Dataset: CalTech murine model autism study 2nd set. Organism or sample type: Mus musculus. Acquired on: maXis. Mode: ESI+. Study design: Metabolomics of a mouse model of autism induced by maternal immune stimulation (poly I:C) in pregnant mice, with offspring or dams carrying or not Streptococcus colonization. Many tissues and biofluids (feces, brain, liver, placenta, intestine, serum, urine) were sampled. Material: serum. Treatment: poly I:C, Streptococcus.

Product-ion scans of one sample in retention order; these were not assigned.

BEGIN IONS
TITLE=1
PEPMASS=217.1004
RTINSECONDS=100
95.0206 15
133.9252 11
144.0789 37
146.9968 24
181.1242 10
190.9922 9
193.0054 25
193.0614 16
195.0628 12
204.0643 11
206.9876 11
213.0175 11
217.1041 100
END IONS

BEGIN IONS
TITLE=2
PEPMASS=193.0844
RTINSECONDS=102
100.0212 20
100.9590 7
100.9889 11
115.0109 11
116.9921 8
118.9422 8
118.9694 8
135.0454 32
139.0742 13
142.9822 5
143.8801 13
149.0126 5
150.9413 9
157.0345 9
163.9832 11
165.0091 14
174.9917 11
176.1049 8
181.9526 10
182.9624 9
183.9572 11
191.0173 10
193.0833 100
END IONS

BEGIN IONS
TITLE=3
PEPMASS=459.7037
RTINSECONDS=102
84.0405 20
113.0856 37
147.0458 21
153.0648 22
175.1214 19
189.0909 44
190.0884 24
223.1279 17
233.0903 19
251.0654 24
256.0897 21
259.0468 17
274.1794 19
275.1891 24
277.0984 20
285.0991 26
331.2090 26
372.9106 19
384.1026 17
430.3928 19
435.1252 27
448.6731 19
450.6921 34
454.9439 34
455.7066 23
456.4397 18
458.1859 35
459.7032 100
END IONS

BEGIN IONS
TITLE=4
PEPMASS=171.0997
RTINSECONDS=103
88.9597 9
90.9010 8
101.0598 5
116.0511 5
126.1005 8
128.9769 8
129.0895 6
129.9877 18
137.0567 7
146.9980 7
149.9439 14
150.0141 18
155.0342 9
159.0534 6
165.0116 5
168.0207 4
171.0987 100
END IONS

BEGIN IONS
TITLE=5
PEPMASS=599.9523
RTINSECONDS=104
84.0799 12
86.0982 15
121.0901 13
140.0679 12
161.0547 13
175.1114 22
189.0883 18
217.0831 17
273.9074 11
318.1382 20
319.1275 12
344.1296 12
370.9725 11
387.7025 19
388.2294 26
424.9474 14
445.2084 14
445.2522 38
461.7582 15
513.2111 20
514.1830 12
536.0024 16
549.2417 14
549.9871 12
574.2889 13
593.6021 13
594.2678 15
599.9484 100
END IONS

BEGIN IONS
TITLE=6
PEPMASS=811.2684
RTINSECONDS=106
170.0474 16
185.0589 11
199.0740 11
205.0803 32
302.0923 14
304.1357 10
346.0805 15
394.1301 16
405.1920 22
419.9423 10
425.1659 10
512.1932 13
576.4705 11
581.1959 11
629.2736 19
645.0022 10
678.2193 11
695.2171 17
718.3309 75
719.3312 13
720.3433 11
726.7641 20
727.2841 12
731.6186 10
771.2961 100
771.8007 85
772.3093 18
772.7957 14
END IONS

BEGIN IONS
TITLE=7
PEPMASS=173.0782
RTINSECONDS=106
84.9573 6
108.9132 8
122.0176 15
130.9645 8
131.9330 7
132.0083 8
132.9346 10
133.9250 7
149.9419 15
150.0150 62
173.0812 100
END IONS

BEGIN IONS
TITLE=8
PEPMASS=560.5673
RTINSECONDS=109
84.0462 6
88.0390 7
118.0952 5
124.0571 5
129.0679 5
145.0596 4
189.0869 6
217.0842 5
320.1209 5
341.6537 5
350.6511 4
363.1084 5
370.1454 4
374.1342 5
389.0625 5
402.1678 5
420.9550 5
441.4867 4
449.1520 5
504.1896 5
511.5208 6
544.2394 6
544.7525 5
545.5570 6
550.1443 4
551.8476 5
554.2182 5
560.5668 100
END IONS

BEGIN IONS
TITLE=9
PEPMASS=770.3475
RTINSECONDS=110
84.0445 7
120.0786 6
129.1013 9
144.0620 6
169.0553 9
175.1084 18
199.0713 12
201.1274 6
212.1122 8
217.0799 16
220.0661 6
226.0767 6
245.0645 6
271.1354 13
274.1012 11
328.1158 9
343.1635 6
418.1954 8
450.4247 7
462.1538 8
474.3998 6
542.3000 6
697.8055 7
740.2728 8
757.3050 8
761.3546 6
763.7857 7
770.3418 100
END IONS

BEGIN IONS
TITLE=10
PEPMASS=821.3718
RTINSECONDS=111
86.0964 6
175.1066 8
189.0835 7
203.1101 3
217.0868 4
226.1242 4
227.9291 6
231.1138 3
232.1280 4
249.0767 4
274.1053 5
283.1284 3
289.1501 7
320.8246 3
334.1371 4
340.1013 4
362.9935 3
420.1962 3
429.1623 4
498.7635 4
505.2248 6
559.2175 4
652.3627 3
667.0997 4
678.9202 3
687.4344 3
702.8000 5
821.3725 100
END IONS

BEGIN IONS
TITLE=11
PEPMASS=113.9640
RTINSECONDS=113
90.9511 18
93.9541 8
108.9575 8
113.9649 100
END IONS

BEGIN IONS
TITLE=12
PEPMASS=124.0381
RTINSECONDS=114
84.9615 19
90.9500 10
113.0239 12
113.9666 9
115.9646 9
124.0396 100
END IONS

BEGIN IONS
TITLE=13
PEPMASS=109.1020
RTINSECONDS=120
78.0028 14
87.0055 100
95.0132 7
96.0097 16
99.0142 32
109.1003 83
END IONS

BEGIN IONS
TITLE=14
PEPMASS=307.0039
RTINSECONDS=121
130.0632 46
136.9957 67
147.0410 64
155.0016 69
157.0144 72
165.0885 64
167.0263 100
182.0051 49
226.9125 64
234.0125 56
243.0521 49
245.0634 56
265.0746 62
282.9160 36
END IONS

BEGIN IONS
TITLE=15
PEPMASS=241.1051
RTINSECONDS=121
130.0613 4
135.0987 8
146.1067 9
178.9803 6
207.0394 15
241.1044 100
END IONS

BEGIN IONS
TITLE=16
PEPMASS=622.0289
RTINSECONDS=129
97.0280 4
177.1125 6
193.0536 4
214.9980 5
218.9976 7
269.9435 4
290.9317 4
290.9897 4
309.1362 5
324.9893 4
329.9621 5
331.9727 7
335.0163 5
349.1909 5
356.9174 4
364.0027 4
392.1097 4
393.2277 5
413.9749 8
415.9695 6
540.0102 16
561.4978 6
562.8069 5
582.8089 4
583.2342 4
618.7885 5
619.3602 6
622.0308 100
END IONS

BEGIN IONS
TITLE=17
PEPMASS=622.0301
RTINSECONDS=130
89.0601 13
90.0639 10
133.0823 8
159.0888 7
196.9623 5
217.1061 8
218.9894 7
239.1532 6
248.9194 6
251.9252 5
269.9495 7
289.9440 8
432.0093 6
451.9376 8
459.1982 7
467.4112 8
477.9886 6
525.2902 6
543.0190 8
549.2836 6
559.3889 5
570.6494 7
589.3535 5
612.3694 7
618.8076 11
619.8082 5
620.3572 10
622.0286 100
END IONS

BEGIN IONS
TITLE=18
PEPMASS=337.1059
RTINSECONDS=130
80.9456 9
84.0733 9
113.0582 10
135.0193 5
148.9449 9
180.9946 9
185.0146 8
190.9918 5
222.9671 8
228.0165 11
229.0190 14
259.0583 8
267.0144 6
291.3291 8
292.0248 6
293.1517 11
300.2048 9
311.9641 9
315.0530 9
315.9628 7
332.2206 6
335.0115 7
335.1655 6
337.1060 100
END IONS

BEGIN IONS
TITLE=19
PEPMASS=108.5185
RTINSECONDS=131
87.0077 48
90.9491 30
95.0144 37
96.0085 100
98.0146 53
END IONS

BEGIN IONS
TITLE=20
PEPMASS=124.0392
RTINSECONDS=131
101.9488 7
124.0397 100
END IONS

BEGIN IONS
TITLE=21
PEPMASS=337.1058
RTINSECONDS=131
86.0969 13
115.0484 12
122.0739 12
133.0117 11
137.0637 8
161.0981 10
183.9857 10
202.0450 8
203.9434 7
207.0419 9
225.0332 11
232.8724 13
236.0384 7
237.0565 11
252.0344 11
255.0625 9
256.0677 8
273.0104 8
281.1809 6
282.1070 11
294.0355 21
312.8560 9
316.0717 10
334.9558 11
335.1514 8
335.1797 7
337.1011 100
END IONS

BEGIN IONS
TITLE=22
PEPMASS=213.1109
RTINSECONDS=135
97.1012 5
131.9297 12
143.9980 12
147.9490 7
156.0078 8
161.9984 8
165.0136 14
167.0184 7
180.9292 8
195.1367 5
213.1104 100
END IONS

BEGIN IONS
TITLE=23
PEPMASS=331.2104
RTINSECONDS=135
105.0478 5
149.0628 13
155.9542 4
159.1125 5
164.9887 6
167.0284 6
172.9406 6
180.0838 10
193.9673 7
197.0757 8
212.0693 5
215.0582 5
243.2571 5
244.9124 6
277.9778 7
282.9763 4
283.0884 6
287.1969 4
297.0581 5
303.9735 6
307.2102 8
314.0770 4
315.0589 8
328.7655 8
329.1496 6
329.1956 43
329.2474 4
331.2100 100
END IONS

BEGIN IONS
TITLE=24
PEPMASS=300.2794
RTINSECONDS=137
81.0753 3
120.0787 2
140.1422 11
155.0155 2
158.0568 3
160.0725 4
167.0224 3
172.1330 3
189.9353 2
199.0670 2
207.0064 2
207.1820 2
209.1533 3
212.9026 2
214.8108 2
219.1262 2
225.0527 3
235.1676 4
245.1527 3
246.9599 3
254.2841 3
259.1597 2
263.7293 6
275.9531 3
280.8839 2
283.1773 3
284.9394 3
300.2800 100
END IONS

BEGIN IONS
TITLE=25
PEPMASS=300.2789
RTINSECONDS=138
115.9668 13
116.0232 9
140.1448 40
162.0902 9
163.0417 4
164.9494 9
170.0857 8
173.0740 12
185.9948 10
194.9397 12
196.9542 8
197.9827 12
220.2252 9
233.9707 7
235.0724 11
235.1734 12
235.9697 7
242.0354 9
252.9448 7
254.1063 6
259.9236 9
275.1970 9
277.0550 7
278.0424 6
281.2284 7
297.8990 7
300.2787 100
END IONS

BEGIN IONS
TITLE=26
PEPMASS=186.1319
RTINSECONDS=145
79.0229 10
84.9586 11
90.9484 13
93.0342 12
98.9783 10
123.9483 10
140.0254 19
143.9627 22
143.9948 10
144.0684 10
145.1062 29
145.9498 8
146.9621 12
156.9384 8
161.9722 27
162.0220 13
163.1153 100
163.9438 19
164.0673 15
164.1170 12
165.0037 23
166.9822 9
179.9409 15
179.9802 22
181.1102 15
181.1357 18
183.0173 10
186.1337 27
END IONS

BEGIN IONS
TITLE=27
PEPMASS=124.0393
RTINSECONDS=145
123.0557 100
124.0394 73
END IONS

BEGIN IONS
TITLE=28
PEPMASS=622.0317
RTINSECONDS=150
121.0853 7
162.9613 7
177.0980 7
178.0677 6
182.9700 7
204.9702 8
211.1169 10
240.9275 7
241.9497 11
245.9372 9
255.9272 9
271.9332 9
281.0771 9
290.9278 17
320.3828 7
327.9788 9
373.9819 8
386.2369 7
388.8846 8
442.8133 11
475.9838 14
540.0107 10
540.1581 7
558.0045 9
568.2203 7
576.9265 11
593.2095 7
622.0290 100
END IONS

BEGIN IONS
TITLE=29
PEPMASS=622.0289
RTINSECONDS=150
201.1289 5
201.9704 5
206.9649 5
217.1338 8
241.9476 9
245.9425 5
246.9668 6
248.9120 5
281.7420 5
304.9980 7
311.0065 8
312.9220 5
331.9550 8
375.4512 5
393.9707 8
394.9592 7
395.9671 4
400.1679 7
423.4048 6
428.0891 6
436.2130 6
475.9941 5
518.0212 10
539.9935 18
540.9828 6
555.8480 7
558.0279 7
622.0286 100
END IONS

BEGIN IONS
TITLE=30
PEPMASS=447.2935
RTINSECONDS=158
189.0353 4
192.8918 4
224.1689 4
242.9164 3
242.9981 2
255.0772 4
266.0616 4
286.2088 4
291.0025 5
310.9474 3
326.0609 4
375.7027 3
385.1654 4
388.9115 3
398.7155 3
399.8628 3
420.7520 5
426.2040 7
426.9937 5
428.9437 3
445.4312 3
447.2940 100
END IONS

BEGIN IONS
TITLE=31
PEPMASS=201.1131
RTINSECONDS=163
99.0448 39
102.0909 6
117.0573 4
121.1018 5
127.0397 100
135.9648 7
136.9465 3
143.9741 6
145.0517 6
146.9731 7
155.9995 6
158.9621 12
173.9874 5
175.9547 4
176.9716 17
176.9979 5
179.0180 5
181.9892 8
183.1042 37
201.1132 16
END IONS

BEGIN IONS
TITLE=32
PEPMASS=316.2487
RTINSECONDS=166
85.0260 11
115.0348 5
129.0766 7
144.0997 9
145.0988 8
149.0595 6
155.1415 11
158.1168 24
159.1197 4
161.0201 9
174.9963 6
203.0584 5
204.1188 18
204.9431 7
205.1264 16
245.0738 5
245.1056 7
248.9621 6
254.9352 6
257.1786 6
260.9586 6
270.2328 6
273.0413 6
277.0533 5
278.2580 7
292.8833 9
314.2711 6
316.2517 100
END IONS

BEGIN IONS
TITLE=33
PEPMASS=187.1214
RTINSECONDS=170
83.0500 6
113.9684 5
114.9671 4
118.9637 10
119.9511 8
127.0616 10
134.9768 4
137.0375 7
152.9997 5
163.1077 3
163.9703 10
165.0101 5
165.0562 6
165.9348 8
170.0692 5
170.8040 5
180.9896 8
181.1230 4
187.1227 100
END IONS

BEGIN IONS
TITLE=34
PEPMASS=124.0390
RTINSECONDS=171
113.9640 6
124.0388 100
END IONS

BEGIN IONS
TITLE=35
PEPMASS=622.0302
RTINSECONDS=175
168.0032 9
247.9289 10
248.1968 10
271.9144 10
272.9648 11
274.9154 10
306.1429 9
320.1119 10
320.9054 10
331.8888 9
335.8979 9
353.9620 11
377.8670 13
383.4507 11
389.3646 11
453.3769 9
492.4856 12
498.0587 12
508.8429 9
517.9260 9
518.1746 10
539.9905 11
556.4054 11
565.0009 11
566.8126 12
596.5472 9
604.3104 11
622.0331 100
END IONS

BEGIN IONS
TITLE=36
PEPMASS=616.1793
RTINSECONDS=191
219.0145 3
288.0144 2
307.0240 2
360.8664 3
369.8726 3
410.0050 3
454.1713 2
474.7167 2
483.1207 5
497.1385 6
498.1525 25
499.1483 10
500.1658 2
529.9348 3
530.1358 2
539.9956 2
555.1484 4
555.1812 5
555.5256 3
556.1424 3
556.9427 3
557.1621 41
557.9669 3
558.1716 13
591.2626 3
594.5542 3
614.1765 5
616.1771 100
END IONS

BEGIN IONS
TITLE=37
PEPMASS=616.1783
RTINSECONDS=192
167.0729 2
209.0648 2
258.9848 3
302.2961 2
345.3871 2
384.4476 2
398.9086 2
437.1943 3
456.5072 2
496.1510 3
497.1346 7
497.7740 2
498.1479 25
499.1418 7
500.1680 2
526.1541 2
527.2310 2
544.1555 4
555.1693 3
556.1724 3
556.9843 2
557.1653 41
558.1649 21
558.4781 2
559.1730 4
587.1232 2
614.1779 8
616.1751 100
END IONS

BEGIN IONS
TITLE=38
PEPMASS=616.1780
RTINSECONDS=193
80.9489 2
131.0727 2
152.8928 2
245.9402 2
267.1294 2
302.8546 2
345.0500 2
365.9924 2
401.2700 3
483.1237 4
484.1384 2
496.1597 3
497.1453 8
498.1514 24
499.1514 12
528.1346 2
543.1616 3
550.0402 2
555.1680 4
556.1692 5
557.0469 3
557.1616 33
558.1599 14
559.1720 2
572.0252 2
599.4343 2
614.1791 8
616.1774 100
END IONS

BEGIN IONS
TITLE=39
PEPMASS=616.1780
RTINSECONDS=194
286.9600 1
336.1376 1
377.8453 2
377.9666 2
380.8754 1
468.0933 2
484.1345 1
497.1418 4
498.1495 19
499.1538 8
506.2076 1
521.6365 1
524.0371 1
526.1437 2
540.9039 1
555.1630 2
556.1718 1
557.0754 2
557.1638 27
557.6839 2
558.1735 10
559.1672 2
565.9842 2
569.0517 1
599.4191 1
600.1907 1
614.1815 9
616.1781 100
END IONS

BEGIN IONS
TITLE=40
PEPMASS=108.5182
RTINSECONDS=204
87.0048 37
96.0100 10
97.5163 11
98.5131 100
98.9404 5
101.2403 12
108.5165 10
END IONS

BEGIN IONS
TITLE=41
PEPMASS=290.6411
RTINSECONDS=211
80.0592 49
92.9108 67
98.9757 37
124.9999 51
129.0447 49
130.9995 53
136.9371 65
139.0737 59
150.0397 61
172.9502 39
179.0275 47
180.9441 49
184.0810 100
189.1670 43
190.9629 37
198.9720 49
210.9918 45
212.9686 47
213.0226 53
216.9799 47
228.9884 88
237.0243 41
249.1004 43
258.0382 39
261.1024 63
266.8902 37
266.9557 41
271.1808 63
END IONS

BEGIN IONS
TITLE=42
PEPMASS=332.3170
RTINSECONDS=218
80.9466 10
85.1005 10
118.0899 9
122.0797 9
131.0006 12
137.0446 8
174.9130 8
183.9734 9
211.9704 6
255.8730 7
258.9212 7
260.9760 8
265.1356 6
274.0323 5
276.1438 12
284.2915 5
284.9494 11
285.8916 5
290.8579 7
295.9715 7
310.0078 9
310.9242 7
322.8797 8
330.3034 11
330.3307 13
332.3210 100
END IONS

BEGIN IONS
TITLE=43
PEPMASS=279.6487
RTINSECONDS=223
82.0723 12
85.9443 15
86.0970 13
118.9216 21
124.9996 25
137.9631 12
154.9434 28
162.9514 29
164.1565 13
165.1247 18
181.0253 14
184.0097 13
184.0734 95
193.1199 23
230.9310 16
233.0790 19
235.1427 19
235.1707 20
240.1019 100
241.1026 17
250.1072 12
253.2257 12
255.8913 14
256.9322 15
263.1682 28
267.0211 12
273.0052 19
278.1331 15
END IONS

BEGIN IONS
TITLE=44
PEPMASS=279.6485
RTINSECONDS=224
86.0949 8
104.1075 28
118.9210 7
121.1033 9
125.0008 13
130.9911 9
136.9308 13
149.0161 9
166.0557 9
167.0443 16
171.0658 9
172.9529 10
174.0089 10
181.0055 8
184.0766 23
193.1047 7
195.0668 8
208.9302 10
210.9713 9
222.0837 7
232.9370 11
240.0985 100
250.1049 8
257.1090 7
258.0462 7
270.3410 10
271.0093 7
271.1490 9
END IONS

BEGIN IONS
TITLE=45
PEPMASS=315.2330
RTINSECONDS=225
104.1088 6
109.0697 9
119.0854 10
149.0580 13
150.1409 9
165.0205 14
174.9825 10
183.0882 7
184.0702 14
201.9372 6
223.0254 7
231.9764 11
248.9657 11
254.1984 7
258.0225 16
259.0831 13
263.0923 9
270.1394 11
274.1861 7
290.7914 8
296.2875 6
297.2221 10
297.2990 8
299.0609 9
315.2346 100
END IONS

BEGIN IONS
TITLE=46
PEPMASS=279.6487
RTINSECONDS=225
87.1015 17
112.9873 31
125.0030 18
130.9993 36
149.0158 17
154.9425 18
167.0413 15
169.0339 16
170.9561 14
180.9598 12
184.0755 100
184.1575 12
189.9409 14
190.0682 12
194.9785 15
215.9345 13
216.0266 13
216.9803 38
222.1247 12
231.9308 12
240.1022 73
241.1024 20
254.1173 15
261.0349 14
263.2401 15
264.1693 17
265.9585 19
END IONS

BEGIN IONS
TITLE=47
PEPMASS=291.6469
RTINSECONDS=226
84.9604 29
87.0988 23
104.1052 18
118.9225 26
124.9999 52
136.9314 16
153.0248 23
154.8901 21
154.9365 20
156.8931 14
167.0107 20
169.0298 15
179.0180 15
183.0101 23
184.0505 22
184.0709 79
185.0810 46
198.9670 15
205.0497 21
216.9828 32
228.2148 20
229.0691 24
240.1006 100
241.1052 16
246.9868 14
254.9960 15
266.9633 20
289.1624 22
END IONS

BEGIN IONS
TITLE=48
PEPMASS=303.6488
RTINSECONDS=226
88.0750 66
104.1104 26
112.9886 20
118.9205 16
125.0006 20
131.0894 24
136.9245 16
159.1154 18
165.0559 23
166.0588 20
172.9240 18
180.9586 23
181.0216 17
184.0752 100
187.0189 23
188.0460 22
216.9808 63
228.0697 18
238.8878 16
240.1008 72
241.2264 25
244.9572 16
265.1030 23
274.1068 33
284.3044 50
295.1419 23
296.0614 18
298.9735 21
END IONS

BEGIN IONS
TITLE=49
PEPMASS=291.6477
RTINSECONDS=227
81.0712 18
93.0661 15
108.0938 16
112.0732 14
125.0022 36
129.0693 18
147.1203 20
162.9450 17
175.9813 16
180.9633 22
181.0287 19
183.0284 34
184.0732 100
202.9360 20
203.0720 20
208.9614 16
213.7913 22
214.7760 13
216.9849 31
219.0347 15
229.8662 14
231.0767 14
233.8907 17
237.0789 25
240.0996 77
250.9361 11
256.0180 26
263.1106 22
END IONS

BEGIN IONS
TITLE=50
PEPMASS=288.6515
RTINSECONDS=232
86.0981 13
95.0876 31
104.1053 17
107.0874 12
108.0939 17
109.1021 20
113.0592 11
125.0035 18
135.9630 11
166.0299 11
167.0180 14
172.1100 13
176.0260 18
180.9567 18
181.0293 13
183.9452 11
184.0272 11
184.0731 100
190.9554 13
195.0725 15
218.9411 13
228.9897 12
232.9599 20
237.9947 16
240.1017 93
256.0033 29
256.1339 13
280.1582 11
END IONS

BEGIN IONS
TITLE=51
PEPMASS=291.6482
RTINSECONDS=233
81.0730 34
86.1039 20
91.0527 35
104.1087 73
118.9196 21
136.9331 31
149.8225 24
149.9340 15
168.0478 15
180.9587 18
181.0215 24
183.0175 14
184.0764 100
185.0715 19
210.9696 35
228.9769 28
240.0990 49
255.0025 14
255.9975 15
261.0113 14
262.0333 15
265.1467 21
280.1629 22
283.1345 18
290.1164 15
END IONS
